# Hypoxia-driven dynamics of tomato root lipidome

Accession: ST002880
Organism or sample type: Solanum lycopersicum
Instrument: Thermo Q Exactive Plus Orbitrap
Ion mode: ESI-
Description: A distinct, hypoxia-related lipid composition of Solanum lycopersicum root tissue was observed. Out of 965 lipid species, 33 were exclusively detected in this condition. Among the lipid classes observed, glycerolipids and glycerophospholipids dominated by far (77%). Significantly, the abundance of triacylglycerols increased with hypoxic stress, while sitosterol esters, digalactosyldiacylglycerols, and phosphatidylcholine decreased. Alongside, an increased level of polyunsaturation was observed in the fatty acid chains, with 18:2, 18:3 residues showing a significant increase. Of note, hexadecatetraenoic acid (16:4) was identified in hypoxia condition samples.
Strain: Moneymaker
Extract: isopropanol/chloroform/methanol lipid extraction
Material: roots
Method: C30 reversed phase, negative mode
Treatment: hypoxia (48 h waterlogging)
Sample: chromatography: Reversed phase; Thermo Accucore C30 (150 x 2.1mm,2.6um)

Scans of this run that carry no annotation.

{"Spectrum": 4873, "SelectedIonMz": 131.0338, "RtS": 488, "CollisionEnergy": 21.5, "mz_values": [113.9249, 99.9243, 87.0439, 131.0332, 85.0644, 98.9375, 107.9594], "intensity_values": [100, 36, 21, 11, 9, 6, 4]}

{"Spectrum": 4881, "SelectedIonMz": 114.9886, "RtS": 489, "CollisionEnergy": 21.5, "mz_values": [99.9243, 68.9942, 97.9299], "intensity_values": [100, 11, 10]}

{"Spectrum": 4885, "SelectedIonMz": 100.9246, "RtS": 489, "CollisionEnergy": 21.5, "mz_values": [100.9246, 70.9143], "intensity_values": [100, 5]}

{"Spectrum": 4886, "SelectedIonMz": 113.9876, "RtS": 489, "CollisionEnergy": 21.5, "mz_values": [68.9942, 69.9976, 97.9298, 113.9876, 59.0486, 61.9415, 103.9674], "intensity_values": [100, 94, 43, 19, 4, 3, 3]}

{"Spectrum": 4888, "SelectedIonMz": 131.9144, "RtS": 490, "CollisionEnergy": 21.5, "mz_values": [115.9193, 99.9242, 100.9322, 70.9879], "intensity_values": [100, 8, 6, 3]}

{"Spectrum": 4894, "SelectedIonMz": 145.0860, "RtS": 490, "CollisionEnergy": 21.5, "mz_values": [115.9193, 100.9322, 116.9194, 101.9325, 99.9244, 116.9274, 101.0592], "intensity_values": [100, 72, 9, 6, 6, 4, 2]}

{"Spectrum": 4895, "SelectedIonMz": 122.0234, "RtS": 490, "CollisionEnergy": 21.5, "mz_values": [122.0233, 94.0284, 50.9676], "intensity_values": [100, 38, 6]}

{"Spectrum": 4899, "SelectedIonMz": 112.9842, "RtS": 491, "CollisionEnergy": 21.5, "mz_values": [68.9942, 112.9842], "intensity_values": [100, 10]}

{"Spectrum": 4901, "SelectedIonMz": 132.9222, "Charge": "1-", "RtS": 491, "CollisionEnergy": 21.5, "mz_values": [115.9194, 132.9222, 100.9322, 116.9196], "intensity_values": [100, 20, 8, 5]}

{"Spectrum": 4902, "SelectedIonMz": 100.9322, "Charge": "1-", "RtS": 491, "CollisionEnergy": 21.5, "mz_values": [100.9322, 99.9243, 100.9246, 100.8976, 100.9638, 100.9030], "intensity_values": [100, 31, 29, 1, 1, 1]}

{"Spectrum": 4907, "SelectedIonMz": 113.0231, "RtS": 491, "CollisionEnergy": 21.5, "mz_values": [68.9942], "intensity_values": [100]}

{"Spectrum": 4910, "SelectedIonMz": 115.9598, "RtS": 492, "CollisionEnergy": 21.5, "mz_values": [99.9243, 70.3361], "intensity_values": [100, 14]}

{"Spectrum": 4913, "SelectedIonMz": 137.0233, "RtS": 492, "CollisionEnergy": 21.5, "mz_values": [137.0232, 93.0331, 57.8935, 77.0605], "intensity_values": [100, 81, 16, 14]}

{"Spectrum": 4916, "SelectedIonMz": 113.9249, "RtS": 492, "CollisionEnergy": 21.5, "mz_values": [113.9249, 68.9942, 69.9976, 97.9297, 70.0280, 59.0487, 53.9925], "intensity_values": [100, 33, 29, 11, 1, 1, 1]}

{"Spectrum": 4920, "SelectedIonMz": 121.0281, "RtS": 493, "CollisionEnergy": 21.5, "mz_values": [121.0282, 94.0283, 56.0182, 53.0215], "intensity_values": [100, 4, 2, 2]}

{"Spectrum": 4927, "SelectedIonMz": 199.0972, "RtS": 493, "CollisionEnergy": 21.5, "mz_values": [199.0968, 155.1066, 156.8938, 96.9249, 110.9414, 152.9149, 182.8595, 166.8905, 155.8934, 145.0130], "intensity_values": [100, 61, 42, 34, 29, 27, 27, 18, 18, 13]}

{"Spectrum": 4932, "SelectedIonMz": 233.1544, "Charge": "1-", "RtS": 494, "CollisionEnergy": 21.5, "mz_values": [233.1542, 83.0486, 188.9426, 165.1253, 139.1518, 64.9463], "intensity_values": [100, 2, 1, 1, 1, 1]}

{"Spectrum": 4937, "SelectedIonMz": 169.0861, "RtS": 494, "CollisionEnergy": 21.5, "mz_values": [125.0959, 169.0860, 71.0487, 125.0595, 123.0794, 97.0641, 148.8424], "intensity_values": [100, 47, 10, 10, 5, 4, 4]}

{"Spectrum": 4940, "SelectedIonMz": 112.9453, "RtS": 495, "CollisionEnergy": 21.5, "mz_values": [68.9942], "intensity_values": [100]}

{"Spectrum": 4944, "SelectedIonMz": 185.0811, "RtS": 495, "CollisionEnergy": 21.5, "mz_values": [156.8939, 141.0910, 185.0810, 140.8990, 125.0962, 123.0802, 127.8881, 97.0645, 89.8765], "intensity_values": [100, 95, 74, 73, 17, 14, 10, 9, 8]}

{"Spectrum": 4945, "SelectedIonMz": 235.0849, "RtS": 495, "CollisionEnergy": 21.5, "mz_values": [145.0157, 146.9586, 103.9182, 90.9323, 87.9239, 106.9269, 169.9599, 170.8654], "intensity_values": [100, 44, 37, 33, 29, 28, 23, 22]}

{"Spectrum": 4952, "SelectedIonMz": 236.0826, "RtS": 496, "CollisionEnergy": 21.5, "mz_values": [178.0400, 176.0241, 103.9188, 174.0087, 91.9298, 236.0824, 145.9292, 190.9279, 87.9236, 133.9774, 135.9925, 73.9779, 112.9839, 80.0445], "intensity_values": [100, 68, 38, 25, 23, 22, 18, 16, 12, 11, 9, 9, 9, 8]}

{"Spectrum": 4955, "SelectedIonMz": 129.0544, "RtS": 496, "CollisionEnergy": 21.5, "mz_values": [99.9244, 85.0280, 129.0545, 88.0174, 84.9836], "intensity_values": [100, 92, 47, 29, 27]}

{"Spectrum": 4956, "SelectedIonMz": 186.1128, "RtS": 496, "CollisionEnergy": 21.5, "mz_values": [186.1126, 125.0960, 158.8922, 142.8972, 141.9035, 169.0862, 139.8876, 142.0940, 116.9262, 115.9191, 99.9238, 111.1445], "intensity_values": [100, 59, 19, 15, 5, 4, 4, 4, 3, 3, 3, 3]}

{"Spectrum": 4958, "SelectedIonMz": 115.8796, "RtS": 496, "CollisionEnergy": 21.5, "mz_values": [99.9243, 115.8823], "intensity_values": [100, 5]}

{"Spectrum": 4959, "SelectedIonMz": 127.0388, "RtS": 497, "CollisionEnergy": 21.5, "mz_values": [83.0489, 127.0389, 99.0071, 62.0843], "intensity_values": [100, 80, 48, 42]}

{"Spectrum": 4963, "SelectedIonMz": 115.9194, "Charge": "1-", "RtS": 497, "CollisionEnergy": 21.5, "mz_values": [115.9194, 99.9243], "intensity_values": [100, 11]}

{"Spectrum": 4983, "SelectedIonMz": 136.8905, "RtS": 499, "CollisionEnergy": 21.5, "mz_values": [136.8905, 93.0332, 69.1012, 93.0438, 96.9894, 56.9012], "intensity_values": [100, 15, 12, 3, 2, 2]}

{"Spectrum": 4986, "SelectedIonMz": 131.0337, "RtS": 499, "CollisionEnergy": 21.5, "mz_values": [113.9249, 99.9244, 87.0438, 131.0339, 98.9378, 85.0644, 66.9221], "intensity_values": [100, 44, 25, 14, 9, 8, 5]}

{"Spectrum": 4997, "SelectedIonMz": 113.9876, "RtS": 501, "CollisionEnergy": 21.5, "mz_values": [68.9943, 69.9976, 97.9299, 113.9877, 59.0487, 91.9655], "intensity_values": [100, 91, 30, 20, 5, 3]}

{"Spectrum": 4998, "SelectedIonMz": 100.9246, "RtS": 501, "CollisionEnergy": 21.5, "mz_values": [100.9246, 70.6492], "intensity_values": [100, 6]}

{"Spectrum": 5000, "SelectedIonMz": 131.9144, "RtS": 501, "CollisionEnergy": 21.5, "mz_values": [115.9194, 99.9243, 100.9322, 70.9886], "intensity_values": [100, 9, 6, 3]}

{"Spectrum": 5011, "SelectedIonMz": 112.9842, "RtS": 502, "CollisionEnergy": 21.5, "mz_values": [68.9942, 112.9842], "intensity_values": [100, 9]}

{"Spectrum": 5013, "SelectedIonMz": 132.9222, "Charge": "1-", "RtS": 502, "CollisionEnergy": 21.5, "mz_values": [115.9194, 132.9222, 100.9322, 116.9198], "intensity_values": [100, 20, 8, 4]}

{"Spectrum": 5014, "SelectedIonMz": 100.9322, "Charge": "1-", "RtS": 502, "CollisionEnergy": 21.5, "mz_values": [100.9322, 100.9246, 99.9243, 100.8982], "intensity_values": [100, 31, 31, 1]}

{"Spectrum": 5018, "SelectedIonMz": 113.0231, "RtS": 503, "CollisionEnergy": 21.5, "mz_values": [68.9942], "intensity_values": [100]}

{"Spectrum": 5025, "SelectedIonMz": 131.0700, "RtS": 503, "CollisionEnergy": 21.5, "mz_values": [113.9249, 99.9243, 87.0438, 131.0694, 85.0644, 113.0234, 98.9379, 109.0909, 57.0775], "intensity_values": [100, 44, 24, 21, 13, 5, 5, 4, 3]}

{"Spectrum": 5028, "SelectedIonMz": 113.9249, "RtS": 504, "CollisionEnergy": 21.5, "mz_values": [113.9249, 68.9942, 69.9976, 97.9299, 71.0899, 59.0487, 102.9327], "intensity_values": [100, 33, 31, 11, 5, 1, 1]}

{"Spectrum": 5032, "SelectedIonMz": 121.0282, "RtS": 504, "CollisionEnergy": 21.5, "mz_values": [121.0282, 94.0285, 108.0960, 86.0956], "intensity_values": [100, 2, 2, 1]}

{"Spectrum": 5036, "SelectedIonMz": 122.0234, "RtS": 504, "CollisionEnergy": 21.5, "mz_values": [122.0233, 94.0284, 53.0372, 108.1269], "intensity_values": [100, 34, 10, 7]}

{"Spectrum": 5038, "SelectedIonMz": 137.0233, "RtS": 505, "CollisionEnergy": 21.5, "mz_values": [137.0232, 93.0332, 108.0201, 108.9307, 56.9318], "intensity_values": [100, 89, 15, 14, 13]}

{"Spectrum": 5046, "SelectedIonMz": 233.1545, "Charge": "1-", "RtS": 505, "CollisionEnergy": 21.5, "mz_values": [233.1541, 159.0646, 188.9399, 83.0485, 93.1209, 206.0660], "intensity_values": [100, 1, 1, 1, 1, 1]}

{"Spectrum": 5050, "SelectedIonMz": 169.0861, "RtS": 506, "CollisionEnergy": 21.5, "mz_values": [125.0959, 169.0860, 71.0487, 97.0639, 125.0592, 126.0993, 52.0535, 73.9148], "intensity_values": [100, 40, 7, 7, 6, 5, 4, 3]}

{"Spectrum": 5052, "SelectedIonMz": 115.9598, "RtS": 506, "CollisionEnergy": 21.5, "mz_values": [99.9243, 70.4386], "intensity_values": [100, 17]}

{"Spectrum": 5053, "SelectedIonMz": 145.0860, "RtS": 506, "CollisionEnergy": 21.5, "mz_values": [115.9194, 100.9322, 116.9195, 101.9325, 99.9242, 70.8968, 116.9273, 83.0487, 101.0594], "intensity_values": [100, 74, 10, 8, 7, 6, 5, 4, 3]}

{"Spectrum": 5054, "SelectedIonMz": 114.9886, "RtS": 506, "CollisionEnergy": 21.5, "mz_values": [99.9243, 68.9942, 97.9299], "intensity_values": [100, 14, 10]}

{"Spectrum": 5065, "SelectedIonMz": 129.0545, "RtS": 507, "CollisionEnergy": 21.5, "mz_values": [99.9246, 85.0280, 84.9839, 129.0545, 84.9371, 69.9201], "intensity_values": [100, 52, 31, 26, 22, 19]}

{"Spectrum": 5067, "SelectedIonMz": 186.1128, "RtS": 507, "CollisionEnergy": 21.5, "mz_values": [186.1126, 125.0958, 158.8919, 142.8969, 139.8879, 141.9040, 127.8877, 112.9839, 70.9768], "intensity_values": [100, 64, 14, 14, 5, 4, 3, 3, 3]}

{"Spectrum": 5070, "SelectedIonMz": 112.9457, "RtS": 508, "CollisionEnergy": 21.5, "mz_values": [68.9942], "intensity_values": [100]}

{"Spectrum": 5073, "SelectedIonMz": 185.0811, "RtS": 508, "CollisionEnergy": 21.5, "mz_values": [156.8941, 141.0909, 140.8987, 185.0813, 125.0959, 139.8885, 123.0799], "intensity_values": [100, 92, 67, 61, 25, 18, 14]}

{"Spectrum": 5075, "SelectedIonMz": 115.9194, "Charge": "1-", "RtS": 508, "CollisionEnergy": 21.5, "mz_values": [115.9194, 99.9243], "intensity_values": [100, 12]}

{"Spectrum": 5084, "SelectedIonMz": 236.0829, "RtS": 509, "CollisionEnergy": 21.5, "mz_values": [178.0399, 176.0241, 103.9188, 91.9301, 174.0090, 236.0840, 87.9242, 160.1511, 227.7975, 57.8917, 121.9009, 209.8484, 112.9836, 59.9655], "intensity_values": [100, 67, 42, 24, 20, 19, 13, 12, 11, 11, 10, 10, 9, 9]}

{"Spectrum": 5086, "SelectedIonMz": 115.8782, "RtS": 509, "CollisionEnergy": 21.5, "mz_values": [99.9243], "intensity_values": [100]}

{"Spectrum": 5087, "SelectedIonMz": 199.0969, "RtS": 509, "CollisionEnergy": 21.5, "mz_values": [69.9961, 199.0970, 155.1073, 99.9248, 156.8937, 69.9919, 96.9246, 110.9417, 166.8903, 155.8929, 182.8599, 97.9298, 100.0095, 152.9153], "intensity_values": [100, 79, 42, 37, 34, 29, 28, 25, 18, 15, 15, 15, 13, 12]}

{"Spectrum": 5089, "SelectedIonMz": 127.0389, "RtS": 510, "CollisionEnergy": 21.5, "mz_values": [83.0487, 127.0390], "intensity_values": [100, 48]}

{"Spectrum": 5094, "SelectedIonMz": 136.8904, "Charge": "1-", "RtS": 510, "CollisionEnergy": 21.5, "mz_values": [136.8905, 93.0332], "intensity_values": [100, 10]}

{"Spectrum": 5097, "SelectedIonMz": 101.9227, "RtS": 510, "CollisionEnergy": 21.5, "mz_values": [99.9243, 101.9226], "intensity_values": [100, 49]}

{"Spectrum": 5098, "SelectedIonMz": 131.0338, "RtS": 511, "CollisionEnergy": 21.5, "mz_values": [113.9249, 99.9244, 87.0438, 85.0643, 131.0339, 98.9375, 113.0230, 69.0330], "intensity_values": [100, 30, 22, 15, 13, 6, 5, 4]}

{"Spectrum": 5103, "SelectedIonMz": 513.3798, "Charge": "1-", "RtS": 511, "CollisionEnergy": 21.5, "mz_values": [513.3797, 283.2643, 247.1180, 229.1075, 111.0804, 173.0810, 509.2143, 78.8812, 186.0305, 455.1149, 71.9264], "intensity_values": [100, 90, 73, 68, 59, 30, 8, 7, 7, 7, 6]}

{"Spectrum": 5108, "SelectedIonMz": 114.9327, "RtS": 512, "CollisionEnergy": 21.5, "mz_values": [114.9327, 99.9243, 68.9942, 97.9298, 70.9147], "intensity_values": [100, 76, 15, 9, 7]}

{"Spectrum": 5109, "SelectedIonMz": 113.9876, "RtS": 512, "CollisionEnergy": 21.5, "mz_values": [68.9943, 69.9976, 97.9299, 113.9874, 59.0486, 81.1077], "intensity_values": [100, 84, 32, 14, 4, 3]}

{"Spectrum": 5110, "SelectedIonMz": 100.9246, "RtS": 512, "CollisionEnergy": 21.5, "mz_values": [100.9322, 100.9246, 99.9243, 100.8984, 100.9627], "intensity_values": [100, 33, 32, 1, 1]}

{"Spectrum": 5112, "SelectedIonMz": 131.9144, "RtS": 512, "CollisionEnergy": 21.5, "mz_values": [115.9194, 99.9243, 100.9322, 70.9892], "intensity_values": [100, 9, 6, 4]}

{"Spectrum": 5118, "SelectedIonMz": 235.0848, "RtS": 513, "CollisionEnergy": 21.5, "mz_values": [145.0155, 146.9587, 90.9320, 103.9190, 199.8499, 173.0107, 102.9323, 128.9841, 235.0834, 216.0306], "intensity_values": [100, 81, 39, 36, 35, 35, 33, 29, 28, 23]}

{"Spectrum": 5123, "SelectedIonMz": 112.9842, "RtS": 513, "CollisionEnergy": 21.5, "mz_values": [68.9942, 112.9842], "intensity_values": [100, 9]}

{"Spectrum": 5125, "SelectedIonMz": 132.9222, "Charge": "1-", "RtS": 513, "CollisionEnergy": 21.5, "mz_values": [115.9193, 132.9222, 100.9322, 116.9195], "intensity_values": [100, 17, 9, 4]}

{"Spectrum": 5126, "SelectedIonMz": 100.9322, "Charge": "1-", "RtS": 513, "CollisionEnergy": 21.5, "mz_values": [100.9322, 100.9246, 99.9243, 100.9671, 100.8991], "intensity_values": [100, 32, 29, 1, 1]}

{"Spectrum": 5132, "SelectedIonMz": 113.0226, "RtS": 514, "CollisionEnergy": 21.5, "mz_values": [68.9942], "intensity_values": [100]}

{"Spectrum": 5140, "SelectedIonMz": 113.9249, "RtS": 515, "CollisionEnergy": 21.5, "mz_values": [113.9249, 68.9943, 69.9976, 97.9299, 71.0880], "intensity_values": [100, 39, 35, 12, 4]}

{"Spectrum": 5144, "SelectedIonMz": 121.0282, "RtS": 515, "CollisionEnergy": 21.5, "mz_values": [121.0282, 94.0284], "intensity_values": [100, 4]}

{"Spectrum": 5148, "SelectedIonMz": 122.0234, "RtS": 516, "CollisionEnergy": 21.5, "mz_values": [122.0233, 94.0280, 105.8451, 61.9251], "intensity_values": [100, 35, 6, 5]}

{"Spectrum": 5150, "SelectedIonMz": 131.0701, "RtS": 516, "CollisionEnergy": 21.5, "mz_values": [113.9249, 69.9366, 99.9244, 87.0437, 131.0700, 85.0644, 98.9377, 113.0232, 59.0123, 109.1197], "intensity_values": [100, 52, 40, 33, 19, 9, 7, 6, 4, 4]}

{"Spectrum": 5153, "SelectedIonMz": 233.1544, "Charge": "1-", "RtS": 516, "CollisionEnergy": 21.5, "mz_values": [233.1542, 188.9422, 83.0485, 159.0656], "intensity_values": [100, 1, 1, 1]}

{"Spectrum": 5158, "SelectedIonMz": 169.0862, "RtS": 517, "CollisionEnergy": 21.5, "mz_values": [125.0959, 169.0862, 125.0597, 71.0488, 134.8931, 126.0988, 97.0645, 135.9378], "intensity_values": [100, 39, 9, 8, 4, 4, 4, 3]}

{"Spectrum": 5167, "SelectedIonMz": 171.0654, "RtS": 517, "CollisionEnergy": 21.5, "mz_values": [127.0751, 171.0655, 127.1114, 113.9245, 125.0959, 109.0644, 99.0798, 94.0991], "intensity_values": [100, 52, 26, 14, 13, 12, 10, 8]}

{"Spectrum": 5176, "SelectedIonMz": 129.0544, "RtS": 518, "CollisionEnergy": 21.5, "mz_values": [99.9244, 85.0279, 129.0544, 101.0229, 84.9836, 94.9656], "intensity_values": [100, 94, 50, 39, 38, 23]}

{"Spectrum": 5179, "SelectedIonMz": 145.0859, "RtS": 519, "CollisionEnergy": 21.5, "mz_values": [115.9193, 100.9322, 116.9194, 99.9243, 101.9323, 116.9273, 83.0488], "intensity_values": [100, 38, 11, 6, 4, 4, 2]}

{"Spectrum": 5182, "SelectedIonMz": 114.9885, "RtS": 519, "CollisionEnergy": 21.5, "mz_values": [99.9243, 68.9942, 97.9299, 71.0042, 71.0084, 114.9881], "intensity_values": [100, 12, 11, 4, 3, 2]}

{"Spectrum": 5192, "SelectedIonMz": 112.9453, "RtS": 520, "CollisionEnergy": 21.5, "mz_values": [68.9943], "intensity_values": [100]}

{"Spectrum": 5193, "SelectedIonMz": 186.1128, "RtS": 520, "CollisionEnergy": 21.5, "mz_values": [186.1127, 125.0958, 158.8919, 142.8973, 112.9842, 141.9035, 142.0952, 139.8874, 115.9190, 119.9286], "intensity_values": [100, 57, 19, 13, 5, 5, 5, 4, 3, 3]}

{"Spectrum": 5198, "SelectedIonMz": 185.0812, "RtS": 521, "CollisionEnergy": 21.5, "mz_values": [156.8937, 141.0909, 185.0813, 140.8986, 71.0400, 125.0960, 99.9242, 97.0640, 138.8897], "intensity_values": [100, 97, 74, 65, 33, 17, 10, 10, 9]}

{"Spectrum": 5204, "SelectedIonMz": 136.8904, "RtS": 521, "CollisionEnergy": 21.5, "mz_values": [136.8905, 93.0331, 122.1362], "intensity_values": [100, 10, 2]}

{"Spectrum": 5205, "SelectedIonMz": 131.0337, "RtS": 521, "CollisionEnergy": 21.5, "mz_values": [113.9249, 99.9245, 87.0437, 131.0333, 85.0644, 98.9377, 58.0715, 61.0225, 116.8660], "intensity_values": [100, 36, 27, 15, 12, 6, 5, 4, 4]}

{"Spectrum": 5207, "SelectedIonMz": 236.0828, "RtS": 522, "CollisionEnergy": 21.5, "mz_values": [178.0398, 176.0245, 174.0086, 236.0827, 103.9187, 91.9299, 203.9403, 146.9388], "intensity_values": [100, 68, 27, 27, 25, 16, 12, 9]}

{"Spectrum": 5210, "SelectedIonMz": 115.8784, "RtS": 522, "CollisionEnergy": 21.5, "mz_values": [99.9244, 70.3928], "intensity_values": [100, 12]}

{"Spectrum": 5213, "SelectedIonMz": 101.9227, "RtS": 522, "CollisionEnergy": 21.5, "mz_values": [99.9243, 101.9228, 70.8783], "intensity_values": [100, 43, 6]}

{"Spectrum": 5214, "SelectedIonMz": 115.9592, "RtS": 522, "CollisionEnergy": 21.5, "mz_values": [99.9243], "intensity_values": [100]}

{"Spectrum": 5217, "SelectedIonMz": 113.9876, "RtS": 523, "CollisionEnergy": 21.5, "mz_values": [68.9943, 69.9976, 97.9299, 113.9877, 70.8970, 70.8928, 59.9110, 64.8946], "intensity_values": [100, 74, 25, 16, 9, 4, 2, 2]}

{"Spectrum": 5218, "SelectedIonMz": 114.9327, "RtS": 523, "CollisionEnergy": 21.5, "mz_values": [114.9327, 99.9243, 68.9942, 97.9301, 71.0486], "intensity_values": [100, 76, 14, 9, 2]}

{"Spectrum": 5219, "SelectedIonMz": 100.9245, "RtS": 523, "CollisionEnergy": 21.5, "mz_values": [100.9246, 83.9293], "intensity_values": [100, 2]}

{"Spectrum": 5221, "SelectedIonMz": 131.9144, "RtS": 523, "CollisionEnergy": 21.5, "mz_values": [115.9194, 99.9244, 100.9322, 70.9888], "intensity_values": [100, 8, 5, 4]}
